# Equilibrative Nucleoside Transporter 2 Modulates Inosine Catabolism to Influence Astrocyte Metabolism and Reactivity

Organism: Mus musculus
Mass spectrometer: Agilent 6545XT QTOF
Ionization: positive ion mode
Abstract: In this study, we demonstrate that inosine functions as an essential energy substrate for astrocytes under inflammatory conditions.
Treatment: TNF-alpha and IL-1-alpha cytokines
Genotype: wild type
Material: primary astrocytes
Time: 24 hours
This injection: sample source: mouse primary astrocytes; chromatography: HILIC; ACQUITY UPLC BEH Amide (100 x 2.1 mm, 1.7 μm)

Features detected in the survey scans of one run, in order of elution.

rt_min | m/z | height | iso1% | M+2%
4.70 | 384.114 | 3.9e2 | - | -
4.70 | 56.050 | 3.8e2 | - | -
4.70 | 55.018 | 3.7e2 | - | -
4.70 | 429.239 | 3.4e2 | - | -
4.71 | 116.071 | 1.5e3 | - | -
4.71 | 156.101 | 9.9e2 | - | -
4.71 | 70.065 | 8.6e2 | - | -
4.72 | 245.113 | 9.9e2 | - | -
4.72 | 465.333 | 3.2e2 | - | -
4.72 | 165.054 | 3.6e2 | - | -
4.74 | 139.075 | 3.3e2 | - | -
4.74 | 121.064 | 2.9e2 | - | -
4.76 | 90.110 | 4.6e2 | - | -
4.77 | 178.873 | 9.7e2 | - | -
4.77 | 162.899 | 5.9e2 | - | -
4.77 | 354.779 | 4.9e2 | - | -
4.77 | 420.750 | 4.6e2 | - | -
4.77 | 298.813 | 6.9e2 | - | -
4.77 | 314.786 | 3.7e2 | - | -
4.79 | 249.108 | 6.3e2 | - | -
4.79 | 145.060 | 3.3e2 | - | -
4.79 | 107.086 | 2.3e2 | - | -
4.80 | 120.065 | 6.2e2 | - | -
4.80 | 130.050 | 5.1e2 | - | -
4.80 | 122.097 | 3.7e2 | - | -
4.80 | 237.195 | 2.6e2 | - | -
4.81 | 229.229 | 3.8e2 | - | -
4.81 | 427.377 | 2.3e2 | - | -
4.82 | 261.174 | 7.2e2 | - | -
4.82 | 139.094 | 3.0e2 | - | -
4.84 | 108.080 | 5.9e2 | - | -
4.84 | 78.984 | 3.9e2 | - | -
4.84 | 100.075 | 3.0e2 | - | -
4.85 | 346.047 | 9.9e2 | - | -
4.85 | 100.112 | 5.3e2 | - | -
4.85 | 447.985 | 4.7e2 | - | -
4.85 | 103.123 | 3.2e2 | - | -
4.86 | 308.091 | 1.0e3 | - | -
4.86 | 111.080 | 4.5e2 | - | -
4.86 | 196.856 | 3.9e2 | - | -
